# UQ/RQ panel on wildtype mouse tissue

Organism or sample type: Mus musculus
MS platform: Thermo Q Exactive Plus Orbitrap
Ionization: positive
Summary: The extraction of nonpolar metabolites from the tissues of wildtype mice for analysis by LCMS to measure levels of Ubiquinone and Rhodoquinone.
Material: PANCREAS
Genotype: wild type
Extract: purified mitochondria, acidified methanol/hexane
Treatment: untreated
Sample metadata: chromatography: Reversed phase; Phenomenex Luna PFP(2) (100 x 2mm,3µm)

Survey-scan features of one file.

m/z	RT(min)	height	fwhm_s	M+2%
863.538	1.31	5.1e4	1	-
912.554	1.31	4.0e4	2	-
852.534	1.31	3.5e4	7	-
943.480	1.31	3.3e4	18	-
828.554	1.32	4.2e4	3	-
844.554	1.32	4.1e4	3	-
845.532	1.32	3.2e4	3	-
907.595	1.32	4.9e4	1	-
798.553	1.33	6.4e4	8	-
805.575	1.33	3.7e4	1	-
891.469	1.33	5.4e4	41	62
824.600	1.33	4.2e4	3	-
851.551	1.33	4.4e4	1	-
788.856	1.33	4.5e4	1	-
932.511	1.33	3.1e4	2	-
816.544	1.34	5.3e4	2	-
863.521	1.34	4.7e4	4	-
848.566	1.34	5.8e4	6	-
600.515	1.34	3.4e4	1	-
882.508	1.34	3.1e4	7	-
861.631	1.34	3.9e4	8	-
819.604	1.35	4.7e4	3	-
826.578	1.35	5.6e4	2	-
849.557	1.35	3.2e4	4	-
863.538	1.35	5.8e4	2	-
892.476	1.35	4.1e4	1	-
824.606	1.35	4.1e4	1	-
805.568	1.35	3.8e4	6	-
890.599	1.35	3.2e4	2	-
816.569	1.36	5.5e4	2	-
798.545	1.36	5.9e4	3	-
851.564	1.36	4.4e4	1	-
821.564	1.36	3.2e4	4	-
885.554	1.37	9.4e4	38	-
830.557	1.37	3.1e4	5	-
890.434	1.37	8.6e4	1	-
802.550	1.37	4.7e4	4	-
912.553	1.37	4.5e4	5	-
819.585	1.37	4.3e4	1	-
854.566	1.37	3.5e4	2	-
773.595	1.37	3.3e4	2	-
654.549	1.37	3.1e4	18	-
798.537	1.37	6.2e4	1	-
824.598	1.37	4.2e4	2	-
933.536	1.37	3.2e4	8	-
844.532	1.38	5.3e4	1	-
851.545	1.38	3.5e4	1	-
823.541	1.38	3.4e4	1	-
907.593	1.38	4.6e4	3	-
879.528	1.39	3.1e4	13	-
932.513	1.39	3.1e4	1	-
798.547	1.39	5.8e4	1	-
819.603	1.39	5.6e4	1	-
863.525	1.39	5.3e4	2	-
854.576	1.39	3.6e4	1	-
893.473	1.39	3.1e4	4	-
931.515	1.40	4.8e4	41	-
851.557	1.40	4.2e4	1	-
892.482	1.40	4.2e4	3	-
630.546	1.41	7.8e4	93	-
817.563	1.41	3.9e4	3	-
819.587	1.41	3.3e4	1	-
852.530	1.41	3.2e4	3	-
816.546	1.41	5.6e4	2	-
824.630	1.41	4.5e4	2	-
873.557	1.41	3.9e4	12	-
827.578	1.41	3.4e4	4	-
799.559	1.41	3.2e4	2	-
851.566	1.42	4.1e4	1	-
861.627	1.42	3.9e4	3	-
854.560	1.42	3.1e4	2	-
861.516	1.42	5.6e4	28	-
817.571	1.42	3.4e4	1	-
824.600	1.43	4.3e4	2	-
802.566	1.43	3.7e4	2	-
770.570	1.43	5.5e4	11	-
894.460	1.43	3.1e4	1	-
903.562	1.43	4.2e4	1	-
890.598	1.43	3.9e4	2	-
901.533	1.43	3.2e4	3	-
874.722	1.44	6.5e4	8	-
863.517	1.44	5.0e4	2	-
868.542	1.45	3.9e4	2	-
862.522	1.45	8.1e4	6	-
834.724	1.45	3.5e4	8	-
886.545	1.45	5.9e4	9	-
828.552	1.45	4.2e4	2	-
849.554	1.45	3.5e4	6	-
892.488	1.45	4.5e4	2	-
903.588	1.46	4.9e4	3	-
882.509	1.46	3.2e4	2	-
878.532	1.46	6.1e4	5	-
907.630	1.46	4.3e4	2	-
799.556	1.46	4.2e4	2	-
851.556	1.46	4.1e4	1	-
827.571	1.47	3.2e4	3	-
800.545	1.47	3.2e4	3	-
830.550	1.47	3.1e4	1	-
798.539	1.47	7.1e4	10	-
770.568	1.47	5.5e4	3	-
844.548	1.47	4.8e4	3	-
721.580	1.47	6.8e4	1	-
819.588	1.47	3.8e4	1	-
721.570	1.47	6.7e4	5	-
826.584	1.47	6.5e4	12	-
907.612	1.47	5.6e4	5	-
846.533	1.47	3.6e4	2	-
852.546	1.47	3.4e4	2	-
893.468	1.47	3.4e4	3	-
862.645	1.48	5.9e4	3	-
852.531	1.48	3.9e4	1	-
830.566	1.48	3.3e4	3	-
733.585	1.49	9.2e4	2	-
892.484	1.49	4.9e4	1	-
901.530	1.49	4.0e4	5	-
733.573	1.49	1.0e5	13	-
824.602	1.49	4.9e4	6	-
802.554	1.49	4.6e4	2	-
932.505	1.49	3.3e4	3	-
893.476	1.49	3.2e4	2	-
890.594	1.49	3.8e4	2	-
874.722	1.50	6.4e4	8	-
882.508	1.50	3.1e4	1	-
825.609	1.50	3.1e4	3	-
873.556	1.50	4.1e4	4	-
903.563	1.50	3.9e4	6	-
900.546	1.50	4.7e4	43	-
762.708	1.50	3.7e4	1	-
929.560	1.50	3.3e4	1	-
818.608	1.51	8.4e4	4	-
863.535	1.51	5.2e4	4	-
738.583	1.51	4.7e4	19	-
762.881	1.51	3.1e4	3	-
879.523	1.51	3.5e4	4	-
801.556	1.51	3.3e4	11	-
882.509	1.52	3.2e4	1	-
799.558	1.52	3.1e4	1	-
892.487	1.52	5.0e4	2	-
828.557	1.52	4.2e4	4	-
821.564	1.52	3.3e4	2	-
816.570	1.52	5.9e4	1	-
818.600	1.52	9.4e4	2	-
864.549	1.52	4.4e4	8	-
852.533	1.53	3.2e4	4	-
903.585	1.53	5.1e4	1	-
802.566	1.53	4.6e4	2	-
907.624	1.53	6.0e4	4	-
860.627	1.53	5.8e4	16	-
819.618	1.53	5.6e4	3	-
773.597	1.53	4.1e4	2	-
772.583	1.54	7.7e4	13	-
851.562	1.54	4.0e4	2	-
932.506	1.54	3.1e4	3	-
868.546	1.54	3.3e4	5	-
848.562	1.54	5.8e4	8	-
816.544	1.54	5.4e4	1	-
878.533	1.55	5.9e4	3	-
907.596	1.55	4.8e4	2	-
830.557	1.55	3.3e4	4	-
802.549	1.55	5.0e4	3	-
755.572	1.56	3.1e4	7	-
861.633	1.56	3.6e4	8	-
862.519	1.56	8.9e4	11	-
818.586	1.56	7.3e4	1	-
886.557	1.56	5.3e4	1	-
721.581	1.57	6.4e4	3	-
816.569	1.57	5.4e4	2	-
826.582	1.57	6.2e4	9	-
799.549	1.57	3.1e4	2	-
819.590	1.57	3.9e4	1	-
848.569	1.58	5.6e4	2	-
843.560	1.58	3.5e4	3	-
721.568	1.58	5.7e4	1	-
738.590	1.58	4.1e4	1	-
773.594	1.58	3.3e4	1	-
933.538	1.58	3.3e4	1	-
816.544	1.59	6.0e4	1	-
800.550	1.59	3.4e4	3	-
912.584	1.59	4.0e4	2	-
907.596	1.59	3.9e4	2	-
879.529	1.59	3.6e4	3	-
882.511	1.59	3.1e4	4	-
827.567	1.60	3.1e4	1	-
818.589	1.60	7.1e4	1	-
824.629	1.60	5.6e4	2	-
821.565	1.60	3.1e4	7	-
868.548	1.60	3.1e4	2	-
802.567	1.60	4.1e4	1	-
818.601	1.60	8.0e4	4	-
863.535	1.60	6.1e4	2	-
851.545	1.60	4.6e4	4	-
823.550	1.60	4.3e4	9	-
903.564	1.60	3.7e4	5	-
849.558	1.60	3.2e4	5	-
866.575	1.61	3.1e4	2	-
721.578	1.61	6.2e4	6	-
901.533	1.61	3.9e4	4	-
816.543	1.61	5.5e4	2	-
907.594	1.61	4.9e4	1	-
854.564	1.61	3.6e4	4	-
886.544	1.62	5.8e4	4	-
903.587	1.62	4.5e4	1	-
770.575	1.62	6.0e4	4	-
843.560	1.62	3.1e4	3	-
819.584	1.62	4.3e4	5	-
773.597	1.62	3.9e4	2	-
918.542	1.63	4.8e4	7	-
824.610	1.63	4.3e4	1	-
890.594	1.63	3.9e4	1	-
872.562	1.63	6.2e4	6	-
884.542	1.63	7.2e4	11	-
803.558	1.63	3.6e4	17	-
894.466	1.63	3.2e4	2	-
772.582	1.63	7.7e4	7	-
864.540	1.63	4.9e4	3	-
912.553	1.63	4.5e4	9	-
926.525	1.63	4.2e4	3	-
873.556	1.63	3.9e4	6	-
893.471	1.63	3.4e4	4	-
817.562	1.64	5.0e4	13	-
802.552	1.64	5.0e4	2	-
738.580	1.64	3.5e4	1	-
863.519	1.64	5.5e4	5	-
873.561	1.64	3.8e4	2	-
851.568	1.64	4.8e4	1	-
861.634	1.65	3.8e4	4	-
770.565	1.65	5.6e4	4	-
824.628	1.65	4.6e4	1	-
760.808	1.66	7.1e4	2	-
824.609	1.66	4.8e4	1	-
827.579	1.66	3.8e4	2	-
805.562	1.66	4.4e4	14	-
823.551	1.67	4.4e4	2	-
738.580	1.67	3.3e4	1	-
818.546	1.67	7.5e4	1	-
894.468	1.67	3.1e4	2	-
901.524	1.68	4.0e4	2	-
788.857	1.68	4.0e4	1	-
874.716	1.68	6.1e4	7	-
820.577	1.68	5.3e4	6	-
830.561	1.68	4.7e4	4	-
773.592	1.68	4.0e4	3	-
854.560	1.68	3.2e4	1	-
873.571	1.69	4.2e4	1	-
879.528	1.69	3.6e4	4	-
818.535	1.69	7.7e4	1	-
687.546	1.69	4.7e4	3	-
860.629	1.69	4.6e4	1	-
795.573	1.69	4.5e4	12	-
868.537	1.69	3.6e4	3	-
824.629	1.69	4.9e4	1	-
738.581	1.69	3.5e4	1	-
907.625	1.69	4.8e4	2	-
733.588	1.70	7.6e4	1	-
826.588	1.70	5.3e4	3	-
851.546	1.70	4.3e4	1	-
703.547	1.70	3.4e4	12	-
878.535	1.70	6.6e4	7	-
912.573	1.70	4.8e4	3	-
828.568	1.70	6.0e4	4	-
802.546	1.71	6.3e4	5	-
770.576	1.71	5.1e4	3	-
847.544	1.71	3.4e4	4	-
800.552	1.71	3.2e4	2	-
882.501	1.71	3.9e4	1	-
864.531	1.71	5.8e4	2	-
845.525	1.71	5.1e4	1	-
823.549	1.71	3.8e4	13	-
908.518	1.71	3.2e4	5	-
846.541	1.71	5.1e4	5	-
852.530	1.71	3.5e4	1	-
829.558	1.71	3.4e4	9	-
944.484	1.72	4.2e4	7	-
816.567	1.72	6.6e4	5	-
854.559	1.72	3.3e4	2	-
886.537	1.72	5.5e4	1	-
824.599	1.72	5.4e4	4	-
903.561	1.72	4.4e4	5	-
781.053	1.72	3.9e4	1	-
913.539	1.72	3.7e4	2	-
870.546	1.72	3.6e4	2	-
943.479	1.72	3.5e4	9	-
803.550	1.73	4.5e4	4	-
828.557	1.73	6.6e4	3	-
721.587	1.73	5.5e4	1	-
846.552	1.73	5.1e4	1	-
771.582	1.73	3.4e4	2	-
901.536	1.73	3.4e4	1	-
795.579	1.73	3.1e4	1	-
830.572	1.73	5.5e4	3	-
860.633	1.73	4.3e4	1	-
932.511	1.73	3.1e4	1	-
801.560	1.73	3.0e4	1	-
879.525	1.73	3.6e4	5	-
896.480	1.73	3.1e4	4	-
789.016	1.73	3.5e4	5	-
760.809	1.74	8.8e4	2	-
862.520	1.74	1.0e5	31	-
878.544	1.74	6.7e4	1	-
894.467	1.74	4.4e4	3	-
852.536	1.74	3.7e4	2	-
945.475	1.74	3.1e4	1	-
893.447	1.74	7.1e4	8	-
802.536	1.74	5.5e4	3	-
851.550	1.74	5.1e4	1	-
800.548	1.74	3.6e4	1	-
750.572	1.74	3.4e4	1	-
873.573	1.75	5.7e4	4	-
829.561	1.75	4.1e4	1	-
821.563	1.75	3.9e4	6	-
863.512	1.75	7.4e4	8	-
886.526	1.75	5.6e4	2	-
878.531	1.75	6.5e4	3	-
772.582	1.75	7.3e4	4	-
734.919	1.75	3.8e4	2	-
845.537	1.76	6.4e4	6	-
846.539	1.76	5.9e4	2	-
803.557	1.76	4.0e4	6	-
804.568	1.76	8.7e4	1	-
912.558	1.76	6.5e4	1	-
830.572	1.76	5.8e4	2	-
771.589	1.76	3.9e4	3	-
927.526	1.76	3.7e4	7	-
805.040	1.76	4.8e4	5	-
827.573	1.76	3.8e4	3	-
805.560	1.76	4.1e4	1	-
865.537	1.76	3.5e4	5	-
882.510	1.76	3.4e4	4	-
779.560	1.77	6.4e4	10	-
926.522	1.77	6.2e4	13	-
794.572	1.77	8.5e4	33	-
892.485	1.77	5.7e4	10	-
890.591	1.77	3.9e4	1	-
944.487	1.77	3.4e4	1	-
875.727	1.77	4.8e4	33	-
903.567	1.77	3.6e4	2	-
896.485	1.77	3.4e4	2	-
802.558	1.77	5.7e4	3	-
818.041	1.77	4.5e4	7	-
849.555	1.77	4.1e4	11	-
804.565	1.78	9.8e4	9	-
846.547	1.78	4.9e4	1	-
894.556	1.78	4.4e4	6	-
957.521	1.78	3.5e4	2	-
772.579	1.78	6.8e4	1	-
878.530	1.78	5.9e4	2	-
600.504	1.78	4.3e4	29	-
824.597	1.78	5.5e4	2	-
865.529	1.78	3.3e4	1	-
760.808	1.79	1.0e5	3	-
721.575	1.79	7.1e4	7	-
770.573	1.79	6.9e4	2	-
794.070	1.79	4.7e4	6	-
913.538	1.79	4.3e4	3	-
780.055	1.79	4.2e4	8	-
794.565	1.79	1.0e5	1	-
772.531	1.79	8.3e4	3	-
799.537	1.79	5.8e4	3	-
907.613	1.79	5.7e4	1	-
843.554	1.79	4.3e4	3	-
864.533	1.79	4.2e4	2	-
912.547	1.79	6.4e4	8	-
918.558	1.79	6.3e4	3	-
773.548	1.79	4.0e4	2	-
901.542	1.79	3.8e4	2	-
834.724	1.79	3.3e4	24	-
819.512	1.79	6.1e4	6	-
810.912	1.79	4.0e4	5	-
918.547	1.79	6.5e4	5	-
828.567	1.80	6.0e4	1	-
861.632	1.80	4.3e4	4	-
762.880	1.80	3.2e4	2	-
767.550	1.80	7.0e4	8	-
851.557	1.80	5.6e4	1	-
824.537	1.80	4.6e4	1	-
781.062	1.80	4.5e4	10	-
845.536	1.80	8.4e4	5	-
854.556	1.80	4.2e4	1	-
864.533	1.80	3.7e4	1	-
852.528	1.80	3.6e4	3	-
934.530	1.80	3.1e4	4	-
733.580	1.80	9.5e4	6	-
860.629	1.80	7.3e4	7	-
912.557	1.80	6.1e4	2	-
799.552	1.80	4.3e4	3	-
818.532	1.81	1.0e5	1	-
878.545	1.81	6.8e4	2	-
886.528	1.81	6.7e4	1	-
771.583	1.81	4.6e4	3	-
848.563	1.81	8.4e4	15	-
802.549	1.81	5.2e4	2	-
854.548	1.81	4.0e4	1	-
773.534	1.81	3.5e4	1	-
794.571	1.81	8.6e4	1	-
874.721	1.81	7.3e4	4	-
878.564	1.81	5.8e4	1	-
846.541	1.81	5.6e4	3	-
819.511	1.81	5.5e4	1	-
865.532	1.81	3.3e4	2	-
805.553	1.81	6.0e4	6	-
